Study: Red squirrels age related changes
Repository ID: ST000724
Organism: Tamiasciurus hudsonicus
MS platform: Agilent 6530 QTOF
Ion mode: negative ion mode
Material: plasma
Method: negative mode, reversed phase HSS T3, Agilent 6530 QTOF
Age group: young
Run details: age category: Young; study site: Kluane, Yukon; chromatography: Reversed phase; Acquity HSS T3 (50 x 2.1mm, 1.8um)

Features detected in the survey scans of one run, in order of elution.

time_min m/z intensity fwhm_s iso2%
23.57 597.359 2.0e3 3 44
23.59 695.509 2.8e3 6 -
23.59 685.471 1.3e3 13 -
23.60 836.557 8.3e3 5 45
23.60 461.364 4.5e3 4 -
23.60 982.559 3.0e3 4 -
23.60 462.370 2.9e3 4 -
23.61 778.562 3.9e3 5 -
23.61 497.339 3.5e3 4 43
23.61 904.549 2.5e3 11 42
23.61 732.562 2.0e3 4 -
23.62 798.532 5.2e3 5 -
23.62 778.569 3.6e3 3 -
23.62 928.555 2.0e3 5 -
23.62 768.537 1.7e3 4 -
23.63 910.571 3.0e3 7 -
23.63 879.560 1.8e3 5 -
23.63 808.528 1.6e3 7 -
23.63 894.579 1.5e3 2 -
23.63 746.544 1.4e3 5 -
23.64 954.569 6.7e3 4 -
23.64 876.558 6.4e3 4 -
23.64 902.573 2.7e3 4 -
23.64 134.891 2.3e3 11 -
23.64 944.542 1.9e3 5 -
23.64 677.501 1.4e3 5 -
23.65 818.555 7.4e3 6 21
23.65 577.415 1.9e3 3 -
23.65 938.572 1.7e3 10 -
23.65 808.535 1.4e3 6 -
23.65 918.567 3.1e3 5 -
23.65 567.386 1.5e3 3 -
23.66 379.283 6.2e3 4 -
23.66 615.234 2.4e3 5 24
23.66 683.466 2.4e3 6 -
23.66 441.234 2.3e3 4 -
23.66 694.494 2.0e3 4 -
23.66 787.524 1.9e3 4 24
23.66 411.220 1.7e3 3 -
23.66 357.300 1.4e3 3 -
23.66 908.538 1.4e3 5 -
23.67 750.548 7.7e3 3 -
23.67 498.230 5.9e3 4 14
23.67 459.227 5.6e3 3 41
23.67 440.225 4.9e3 4 -
23.67 840.541 3.5e3 4 -
23.67 749.545 3.4e3 3 -
23.67 629.238 2.7e3 4 26
23.67 470.265 2.3e3 4 -
23.67 709.506 2.3e3 4 49
23.67 474.223 1.8e3 4 -
23.67 449.198 1.7e3 4 -
23.67 874.575 1.4e3 8 -
23.67 430.196 1.4e3 4 -
23.67 487.298 1.4e3 5 -
23.68 482.256 1.4e3 3 -
23.69 489.218 1.6e3 9 -
23.70 559.367 1.6e3 4 -
23.70 567.354 1.3e3 3 -
23.70 865.596 2.3e3 6 -
23.70 564.401 1.7e3 3 -
23.71 837.547 2.2e3 11 -
23.71 642.427 1.7e3 5 -
23.71 970.522 1.4e3 10 -
23.72 876.592 6.3e3 5 -
23.73 762.570 5.5e3 3 -
23.73 878.566 3.8e3 12 34
23.73 956.582 3.0e3 7 -
23.74 510.265 6.5e3 3 11
23.74 872.600 4.2e3 8 29
23.74 752.544 2.4e3 4 48
23.74 523.364 2.0e3 4 -
23.74 524.251 1.4e3 3 -
23.74 946.562 1.3e3 6 -
23.74 466.238 1.3e3 2 -
23.74 669.491 1.3e3 6 -
23.75 557.456 2.4e3 10 -
23.75 461.364 1.6e3 5 -
23.75 742.537 1.6e3 5 -
23.75 148.933 1.4e3 5 -
23.75 867.574 1.2e3 5 -
23.75 772.553 4.8e3 4 22
23.75 718.503 2.6e3 3 -
23.75 497.338 2.1e3 4 29
23.75 936.557 1.7e3 7 -
23.75 881.541 1.7e3 5 -
23.75 457.230 1.3e3 14 -
23.75 684.420 1.3e3 8 -
23.76 868.571 7.9e3 6 -
23.76 735.522 4.9e3 4 42
23.76 813.537 4.3e3 4 -
23.76 822.559 2.8e3 8 -
23.76 507.368 1.6e3 3 -
23.76 930.538 1.3e3 12 -
23.77 782.535 2.2e3 6 -
23.77 348.948 2.1e3 21 -
23.77 653.398 1.7e3 3 -
23.78 980.548 3.5e3 10 27
23.79 906.607 1.6e3 4 -
23.79 974.536 1.3e3 13 43
